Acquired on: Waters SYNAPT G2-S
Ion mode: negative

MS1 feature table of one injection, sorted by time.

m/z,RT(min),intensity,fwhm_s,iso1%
417.172,3.30,2.2e2,10,-
252.087,3.30,1.9e2,6,-
309.134,3.30,1.6e2,6,-
419.099,3.33,2.1e3,4,-
419.229,3.33,1.6e3,5,-
467.060,3.33,8.9e2,5,-
269.046,3.33,7.9e2,7,-
313.126,3.33,7.7e2,6,-
665.285,3.33,4.7e2,9,-
828.223,3.33,3.4e2,18,-
267.123,3.33,2.0e2,10,-
322.096,3.35,2.6e3,5,-
248.093,3.35,1.7e3,5,-
383.133,3.35,1.6e3,5,-
499.158,3.35,1.4e3,7,-
545.164,3.35,7.1e2,7,-
273.170,3.35,6.9e2,5,-
723.198,3.35,5.7e2,9,-
287.187,3.35,4.8e2,6,-
429.212,3.35,4.8e2,7,-
342.100,3.35,4.3e2,16,-
223.080,3.35,3.8e2,17,-
447.224,3.35,3.8e2,7,-
610.152,3.35,3.3e2,21,-
639.158,3.35,2.2e2,9,-
139.112,3.35,2.2e2,8,-
461.109,3.36,2.1e3,4,22
277.129,3.36,1.5e3,7,-
381.192,3.36,6.4e2,4,-
301.145,3.36,5.3e2,9,-
505.172,3.36,4.3e2,4,-
372.165,3.36,3.4e2,6,-
353.180,3.36,3.2e2,6,-
205.007,3.36,2.9e2,22,-
577.102,3.36,2.8e2,8,-
124.048,3.36,2.6e2,16,-
299.150,3.36,1.9e2,13,-
295.082,3.38,2.9e3,4,-
206.082,3.38,1.7e3,4,-
197.081,3.38,1.5e3,8,-
277.002,3.38,9.5e2,4,-
115.003,3.38,7.9e2,4,-
331.140,3.38,7.2e2,7,-
195.102,3.38,7.1e2,3,-
153.091,3.38,5.7e2,7,-
255.124,3.38,4.0e2,5,-
279.124,3.38,2.7e2,7,-
360.143,3.38,2.1e2,9,-
399.165,3.40,3.1e3,5,19
435.224,3.40,1.3e3,6,22
609.146,3.40,9.6e2,18,-
301.166,3.40,7.5e2,9,-
453.173,3.40,6.4e2,5,-
308.153,3.40,5.7e2,10,-
595.129,3.40,4.5e2,11,-
124.007,3.40,2.9e2,11,-
631.130,3.40,2.5e2,10,-
353.034,3.40,1.9e2,10,-
279.110,3.40,1.8e2,4,-
185.082,3.42,1.1e3,4,-
204.998,3.42,1.1e3,26,-
237.112,3.42,8.4e2,4,-
321.154,3.42,7.3e2,7,-
137.096,3.42,6.8e2,4,-
228.124,3.42,5.0e2,5,-
269.140,3.42,4.8e2,11,-
217.107,3.42,1.9e2,13,-
226.018,3.42,1.8e2,7,-
222.077,3.43,2.6e3,25,-
247.155,3.43,2.3e3,3,-
123.045,3.43,2.1e3,35,-
456.193,3.43,1.4e3,10,-
285.076,3.43,4.1e2,4,-
518.164,3.43,3.4e2,7,-
317.196,3.43,3.3e2,11,-
109.029,3.43,2.8e2,6,-
204.005,3.45,1.9e3,30,-
327.108,3.45,1.3e3,7,-
168.103,3.45,1.2e3,3,-
186.113,3.45,1.1e3,4,-
332.117,3.45,6.7e2,19,-
245.139,3.45,4.3e2,9,-
150.092,3.45,3.5e2,10,-
315.144,3.45,2.4e2,14,-
486.119,3.45,2.4e2,7,-
164.044,3.45,2.2e2,12,-
145.014,3.45,2.2e2,11,-
865.381,3.45,1.7e2,5,-
377.145,3.47,2.0e3,8,23
265.144,3.47,1.6e3,5,-
489.104,3.47,1.3e3,5,-
533.167,3.47,1.0e3,5,-
319.140,3.47,7.7e2,6,-
244.082,3.47,6.2e2,5,-
283.152,3.47,3.9e2,8,-
318.136,3.47,3.6e2,5,-
334.129,3.47,3.2e2,5,-
333.133,3.47,2.8e2,5,-
663.204,3.47,2.5e2,8,-
463.125,3.47,2.5e2,4,-
